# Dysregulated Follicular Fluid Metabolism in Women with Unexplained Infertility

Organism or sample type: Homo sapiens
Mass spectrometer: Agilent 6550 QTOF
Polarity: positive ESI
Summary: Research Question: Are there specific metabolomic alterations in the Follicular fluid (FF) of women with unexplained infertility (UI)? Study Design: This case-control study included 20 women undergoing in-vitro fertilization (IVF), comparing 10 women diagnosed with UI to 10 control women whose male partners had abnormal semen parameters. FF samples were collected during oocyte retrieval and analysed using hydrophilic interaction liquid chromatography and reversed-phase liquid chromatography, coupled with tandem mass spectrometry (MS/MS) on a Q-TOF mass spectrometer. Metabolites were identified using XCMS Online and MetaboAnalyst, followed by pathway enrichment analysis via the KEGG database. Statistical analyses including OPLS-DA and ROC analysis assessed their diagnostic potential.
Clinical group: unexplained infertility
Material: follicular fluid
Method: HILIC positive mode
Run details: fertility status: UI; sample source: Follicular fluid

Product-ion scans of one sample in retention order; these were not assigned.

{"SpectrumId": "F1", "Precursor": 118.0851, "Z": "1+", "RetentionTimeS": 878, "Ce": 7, "peakList": [[102.036, 9], [118.085, 999]]}

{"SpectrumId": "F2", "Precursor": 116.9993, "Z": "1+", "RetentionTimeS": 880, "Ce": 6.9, "peakList": [[116.070, 20], [116.999, 999], [117.086, 23]]}

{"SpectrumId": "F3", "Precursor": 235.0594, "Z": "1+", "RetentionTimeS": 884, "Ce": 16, "peakList": [[138.955, 37], [144.979, 57], [151.107, 80], [159.047, 15], [199.033, 102], [217.049, 75], [219.012, 32], [235.060, 999]]}

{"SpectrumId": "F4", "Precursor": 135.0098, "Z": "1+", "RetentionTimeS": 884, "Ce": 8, "peakList": [[104.998, 47], [107.013, 69], [107.084, 19], [117.003, 20], [119.016, 36], [119.027, 21], [135.010, 999]]}

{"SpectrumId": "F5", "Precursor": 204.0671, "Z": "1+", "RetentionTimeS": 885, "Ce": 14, "peakList": [[101.004, 52], [103.020, 668], [113.004, 35], [117.000, 94], [119.015, 48], [131.014, 399], [131.996, 46], [141.032, 54], [143.078, 34], [147.044, 181], [148.042, 58], [149.025, 49], [158.062, 100], [159.045, 999], [160.047, 55], [162.018, 60], [176.070, 50], [204.067, 328]]}

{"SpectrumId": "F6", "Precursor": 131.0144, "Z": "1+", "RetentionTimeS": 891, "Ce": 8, "peakList": [[103.000, 51], [103.018, 96], [104.022, 53], [112.024, 50], [113.004, 999], [114.006, 76], [115.000, 114], [115.022, 39], [117.067, 65], [131.015, 953]]}

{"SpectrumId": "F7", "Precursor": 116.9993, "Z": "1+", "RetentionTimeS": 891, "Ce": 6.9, "peakList": [[100.075, 32], [116.999, 999]]}

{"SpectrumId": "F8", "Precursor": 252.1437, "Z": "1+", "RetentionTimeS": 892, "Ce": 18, "peakList": [[104.105, 999], [105.108, 51], [114.126, 149], [116.069, 56], [127.081, 32], [132.101, 262], [132.136, 38], [136.060, 40], [164.045, 34], [196.962, 31], [218.081, 61], [223.974, 102], [252.143, 244]]}

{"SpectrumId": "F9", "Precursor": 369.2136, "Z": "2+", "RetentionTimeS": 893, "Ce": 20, "peakList": [[100.075, 185], [155.079, 234], [157.095, 343], [158.127, 430], [202.086, 219], [238.108, 768], [265.119, 241], [266.103, 999], [267.106, 226], [280.116, 199], [281.148, 216], [322.177, 217], [331.149, 439], [332.156, 410], [350.173, 876], [351.172, 211], [351.204, 310], [369.211, 272]]}

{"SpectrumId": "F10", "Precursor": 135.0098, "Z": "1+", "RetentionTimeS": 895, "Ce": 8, "peakList": [[105.001, 99], [105.998, 20], [107.000, 16], [107.015, 59], [108.013, 28], [119.014, 68], [135.009, 999]]}

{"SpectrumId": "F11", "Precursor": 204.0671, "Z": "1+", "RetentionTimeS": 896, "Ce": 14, "peakList": [[103.020, 789], [113.003, 81], [116.995, 34], [119.012, 71], [130.031, 36], [131.015, 425], [141.035, 191], [142.038, 57], [147.044, 84], [148.045, 77], [159.045, 999], [160.047, 90], [176.074, 34], [186.051, 34], [204.069, 327]]}

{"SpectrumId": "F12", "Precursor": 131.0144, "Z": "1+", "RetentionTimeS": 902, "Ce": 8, "peakList": [[103.013, 50], [104.998, 55], [112.028, 28], [113.004, 600], [114.002, 121], [114.087, 63], [131.014, 999]]}

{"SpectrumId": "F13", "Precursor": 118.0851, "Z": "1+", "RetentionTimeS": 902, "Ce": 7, "peakList": [[101.004, 31], [104.061, 22], [115.052, 15], [118.084, 999]]}

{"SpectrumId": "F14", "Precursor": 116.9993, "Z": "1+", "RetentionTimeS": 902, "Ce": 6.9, "peakList": [[100.041, 14], [100.075, 18], [101.004, 15], [116.999, 999]]}

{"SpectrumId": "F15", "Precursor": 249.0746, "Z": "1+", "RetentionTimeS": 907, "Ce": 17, "peakList": [[103.020, 116], [119.012, 56], [119.080, 58], [134.969, 43], [138.105, 28], [140.964, 49], [150.052, 65], [175.035, 52], [175.068, 52], [177.036, 84], [190.047, 116], [204.077, 61], [206.044, 38], [207.062, 19], [223.976, 168], [231.175, 65], [233.091, 137], [249.073, 999]]}

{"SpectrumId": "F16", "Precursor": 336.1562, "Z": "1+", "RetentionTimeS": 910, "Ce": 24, "peakList": [[100.074, 79], [121.032, 65], [131.017, 67], [135.010, 89], [138.099, 58], [138.950, 82], [159.046, 127], [164.966, 67], [201.003, 63], [202.088, 85], [219.013, 202], [220.991, 57], [247.110, 80], [261.058, 76], [265.119, 801], [266.104, 60], [267.119, 61], [336.156, 999]]}

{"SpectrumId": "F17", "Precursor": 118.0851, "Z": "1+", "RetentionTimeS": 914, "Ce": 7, "peakList": [[117.000, 430], [117.678, 14], [118.000, 35], [118.085, 999], [118.291, 20]]}

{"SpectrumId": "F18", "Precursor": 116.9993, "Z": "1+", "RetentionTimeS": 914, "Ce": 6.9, "peakList": [[100.072, 34], [103.056, 9], [117.000, 999]]}

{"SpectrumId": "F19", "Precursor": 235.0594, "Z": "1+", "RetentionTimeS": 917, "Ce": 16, "peakList": [[102.062, 19], [118.962, 120], [149.055, 6], [160.045, 11], [161.040, 55], [194.976, 39], [217.048, 55], [218.044, 27], [235.059, 999]]}

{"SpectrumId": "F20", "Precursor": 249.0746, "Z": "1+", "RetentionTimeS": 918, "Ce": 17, "peakList": [[113.103, 100], [128.068, 82], [147.079, 59], [161.026, 60], [178.071, 117], [181.974, 74], [191.077, 57], [196.965, 126], [209.137, 37], [222.094, 126], [223.972, 183], [224.968, 79], [230.083, 34], [231.064, 92], [232.071, 55], [233.058, 45], [245.101, 45], [249.073, 999]]}

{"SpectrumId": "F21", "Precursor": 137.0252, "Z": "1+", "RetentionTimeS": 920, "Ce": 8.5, "peakList": [[108.010, 33], [119.015, 228], [121.040, 89], [137.025, 999]]}

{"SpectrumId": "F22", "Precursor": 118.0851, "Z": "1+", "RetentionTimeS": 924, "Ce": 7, "peakList": [[116.999, 234], [117.072, 6], [117.980, 15], [118.003, 34], [118.030, 12], [118.085, 999]]}

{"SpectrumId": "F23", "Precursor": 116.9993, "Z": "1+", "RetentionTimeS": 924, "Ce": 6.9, "peakList": [[100.075, 20], [115.055, 9], [117.000, 999]]}

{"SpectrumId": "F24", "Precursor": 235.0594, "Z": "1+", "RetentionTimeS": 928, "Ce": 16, "peakList": [[101.998, 11], [119.050, 23], [120.009, 29], [135.010, 36], [145.060, 39], [156.959, 30], [194.015, 41], [217.047, 29], [235.058, 999]]}

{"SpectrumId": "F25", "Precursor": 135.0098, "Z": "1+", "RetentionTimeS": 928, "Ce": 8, "peakList": [[104.999, 119], [107.013, 63], [107.056, 8], [116.995, 10], [135.010, 999]]}

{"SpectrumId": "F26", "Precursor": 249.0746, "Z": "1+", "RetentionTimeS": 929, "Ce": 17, "peakList": [[136.056, 106], [149.021, 123], [151.904, 90], [159.969, 77], [168.128, 150], [181.963, 123], [188.092, 95], [196.082, 128], [196.960, 92], [201.102, 139], [203.067, 85], [204.076, 162], [205.112, 123], [213.051, 157], [223.976, 309], [230.103, 92], [232.077, 195], [249.076, 999]]}

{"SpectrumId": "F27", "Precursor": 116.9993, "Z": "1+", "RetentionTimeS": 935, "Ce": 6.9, "peakList": [[103.054, 8], [116.999, 999]]}

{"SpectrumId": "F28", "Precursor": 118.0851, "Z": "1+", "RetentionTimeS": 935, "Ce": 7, "peakList": [[102.043, 16], [118.085, 999]]}

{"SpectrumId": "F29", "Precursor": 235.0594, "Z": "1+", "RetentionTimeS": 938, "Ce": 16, "peakList": [[102.053, 52], [131.018, 25], [134.117, 26], [148.906, 55], [152.070, 43], [184.074, 41], [217.051, 22], [235.058, 999]]}

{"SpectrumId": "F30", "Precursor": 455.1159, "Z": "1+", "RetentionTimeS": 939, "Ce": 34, "peakList": [[100.075, 338], [121.030, 277], [155.078, 415], [156.079, 168], [158.127, 206], [171.124, 217], [202.086, 172], [235.059, 999], [238.109, 276], [244.128, 215], [260.058, 172], [266.102, 288], [268.111, 209], [280.119, 167], [281.148, 289], [419.087, 200], [436.256, 220], [455.115, 403]]}
